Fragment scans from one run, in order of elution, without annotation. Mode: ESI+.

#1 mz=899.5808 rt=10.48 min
263.238  5
313.270  3
551.503  21
552.509  17
575.499  3
576.521  3
577.517  12
578.521  11
599.500  55
600.505  45
601.516  100
602.522  69
603.532  23
604.547  4
625.518  12
626.521  16
627.524  3
864.738  5
881.724  4
881.760  7
882.765  38
883.782  12

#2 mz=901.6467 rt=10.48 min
263.238  5
315.268  4
339.290  4
551.502  15
552.506  20
576.505  4
577.518  13
578.521  18
599.502  37
600.506  56
601.517  77
602.520  100
603.533  80
604.536  98
605.549  7
606.551  11
627.534  25
628.537  43
866.765  10
883.773  7
884.776  66
898.942  7

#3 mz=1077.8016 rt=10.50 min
116.970  10
195.036  100
1060.724  3
1077.803  67

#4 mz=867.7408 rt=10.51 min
123.119  3
135.118  3
137.134  3
239.238  16
247.243  6
265.253  15
313.272  12
339.291  5
549.483  27
551.499  72
552.499  5
575.691  10
577.515  82
578.532  21
578.754  5
578.894  6
578.914  4
579.100  4
579.286  5
579.527  8
605.544  21
867.736  100

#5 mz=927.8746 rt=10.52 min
297.258  7
313.274  6
315.269  15
316.272  8
339.289  8
577.518  64
578.522  95
602.520  5
603.533  19
604.536  36
606.551  10
625.518  7
626.521  13
627.533  49
628.537  96
629.548  8
630.552  15
653.548  41
654.552  92
892.780  12
910.790  100
924.868  8

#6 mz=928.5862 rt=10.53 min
315.269  12
316.274  9
340.294  8
577.516  53
578.522  100
579.520  57
603.532  15
604.538  32
605.541  22
606.550  9
626.519  11
627.533  32
628.534  91
629.539  59
630.555  9
631.560  7
653.550  27
654.550  90
655.559  58
893.787  9
910.794  29
911.790  93

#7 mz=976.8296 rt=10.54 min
203.180  1
269.225  1
315.274  1
339.291  1
341.307  2
577.516  1
603.540  1
627.526  4
627.550  2
629.550  11
631.564  4
649.508  2
651.524  1
655.561  15
675.537  7
677.548  1
679.561  2
941.844  1
959.802  8
959.835  1
959.870  1
976.829  100

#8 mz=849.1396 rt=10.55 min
547.464  2
549.487  40
551.501  40
575.503  100
575.682  6
577.516  26
603.534  6

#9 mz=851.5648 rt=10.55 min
549.486  4
550.491  5
551.502  32
552.506  46
577.518  65
578.522  100
580.535  2
605.546  2
606.552  3

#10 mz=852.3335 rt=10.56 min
239.238  2
549.486  3
550.489  4
551.502  25
552.506  46
577.518  47
578.522  100
579.527  5
580.536  2
606.555  3

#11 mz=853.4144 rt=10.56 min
549.486  2
550.496  5
551.501  15
552.507  42
553.509  43
554.514  4
577.520  21
578.523  81
579.524  100
580.527  9
581.539  3
606.561  3
607.560  4

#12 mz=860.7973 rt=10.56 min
247.240  2
313.271  4
530.497  4
575.506  4
575.703  3
576.501  5
577.516  52
578.520  100
579.532  3
580.534  11
601.529  3
603.533  29
604.533  76
675.643  2
842.685  2
842.768  15

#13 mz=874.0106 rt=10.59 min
135.117  5
263.236  7
264.296  5
551.496  10
573.476  6
574.490  13
575.499  71
576.508  100
577.514  11
578.524  7
579.536  8
591.496  6
591.527  4
599.501  30
600.504  78
601.519  10
602.520  19
616.632  4
617.502  6
617.651  6
855.667  5
856.744  25

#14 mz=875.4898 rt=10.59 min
263.242  4
575.498  43
575.522  8
576.503  23
577.519  100
578.513  17
579.536  29
601.518  34
602.514  26
603.535  74
604.533  4
605.549  3
859.783  11

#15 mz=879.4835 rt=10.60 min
265.253  3
575.501  7
576.506  24
577.512  52
578.521  89
579.526  100
580.532  37
581.541  23
582.544  3
603.533  17
604.536  65
605.540  87
606.547  14
607.552  3
861.777  6

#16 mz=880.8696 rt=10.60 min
576.506  10
577.509  28
578.517  58
579.522  78
580.527  100
581.532  64
582.542  25
583.544  14
603.532  3
604.537  20
605.539  51
606.542  87
607.544  54
608.566  3
845.770  2
863.780  8
878.004  3

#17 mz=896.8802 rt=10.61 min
262.253  10
264.269  10
368.389  1
392.390  1
575.509  1
599.501  3
612.605  10
614.501  1
614.621  9
640.634  1
879.743  1
881.762  2
896.877  100

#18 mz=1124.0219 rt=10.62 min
245.224  5
247.241  8
263.237  12
265.251  20
267.266  9
339.288  16
341.303  11
575.502  24
577.515  18
601.513  81
603.529  100
604.353  6
604.574  22
604.937  9
605.155  6
605.544  80
629.544  33
826.700  8
839.747  7
867.770  9
885.785  15
902.800  6

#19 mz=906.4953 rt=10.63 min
265.249  2
577.514  3
601.516  5
602.520  21
603.525  50
604.532  79
605.540  98
606.544  100
607.554  45
608.557  36
631.555  3
632.558  3
888.798  11
889.806  2

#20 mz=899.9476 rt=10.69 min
263.237  4
265.252  7
339.289  5
575.500  11
577.516  23
578.520  7
589.516  24
591.531  38
593.544  19
599.502  29
600.506  62
601.517  62
602.521  100
603.531  42
604.536  5
605.546  15
617.549  38
619.562  5
626.519  4
864.752  4
881.796  6
882.760  44

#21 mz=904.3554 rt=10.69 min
263.237  2
265.253  2
578.522  2
580.538  4
601.518  30
602.523  63
603.534  53
604.538  100
605.549  28
606.553  54
629.553  3
630.554  7
868.782  2
886.795  12

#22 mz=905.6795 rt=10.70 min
265.250  2
575.504  4
576.506  5
578.519  3
579.532  4
580.540  5
582.543  3
601.525  9
602.521  29
603.527  61
604.535  93
605.541  100
606.549  89
607.556  45
608.562  27
630.555  2
631.556  8
632.564  8
887.797  4
888.800  12
902.969  3
905.684  4

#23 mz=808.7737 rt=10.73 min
184.074  41
207.102  4
493.380  7
507.334  5
507.488  7
509.492  64
509.523  5
522.354  7
523.465  9
535.505  100
537.521  55
549.482  40
549.515  11
563.495  14
563.536  52
565.562  16
591.570  14
625.516  9
749.502  10
791.737  38
791.784  6
806.025  4

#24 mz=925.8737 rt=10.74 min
575.506  6
576.508  10
577.529  7
578.521  10
589.528  8
599.512  6
601.517  62
603.535  76
604.532  15
615.529  22
615.562  7
617.551  100
619.563  68
625.517  7
626.520  11
629.549  10
643.570  10
652.543  8
669.484  6
899.808  6
907.697  8
908.777  15

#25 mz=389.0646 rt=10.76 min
116.969  36
134.980  3
152.991  3
195.036  100
371.054  17
389.062  6

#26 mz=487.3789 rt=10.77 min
69.074  4
135.079  2
137.062  1
151.075  6
163.087  3
165.092  48
177.093  10
188.083  2
189.089  12
191.108  9
191.116  2
203.106  17
217.120  9
231.138  14
245.154  3
409.349  3
417.375  2
427.355  69
445.366  70
445.400  5
487.377  100

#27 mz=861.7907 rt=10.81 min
109.107  1
265.252  1
313.277  2
549.482  2
551.493  2
562.524  3
563.545  3
564.507  4
564.544  5
575.511  1
577.517  41
578.503  1
579.535  39
587.534  1
590.561  1
602.521  3
605.551  38
607.573  1
843.788  2
844.789  3
859.028  1
861.787  100

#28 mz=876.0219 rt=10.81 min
263.237  3
265.253  2
573.485  3
575.501  50
576.504  100
577.516  45
578.519  84
601.513  52
602.521  96
603.533  4
604.533  9
858.755  15
873.079  2

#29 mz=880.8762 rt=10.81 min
551.499  2
577.518  25
578.521  78
579.526  100
580.536  68
581.539  68
605.549  21
606.552  77
607.556  96
863.793  3
878.027  3

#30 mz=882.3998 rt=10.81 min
239.238  3
265.262  3
267.266  3
552.504  3
577.516  17
578.519  60
578.566  3
579.524  100
580.532  92
581.496  2
581.537  74
582.545  26
605.528  4
605.549  16
606.551  56
607.554  76
608.559  38
609.563  4
610.586  3
879.012  5
880.811  8
880.839  9

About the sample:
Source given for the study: Homo sapiens/Rattus norvegicus
Method: QTOF positive mode
Data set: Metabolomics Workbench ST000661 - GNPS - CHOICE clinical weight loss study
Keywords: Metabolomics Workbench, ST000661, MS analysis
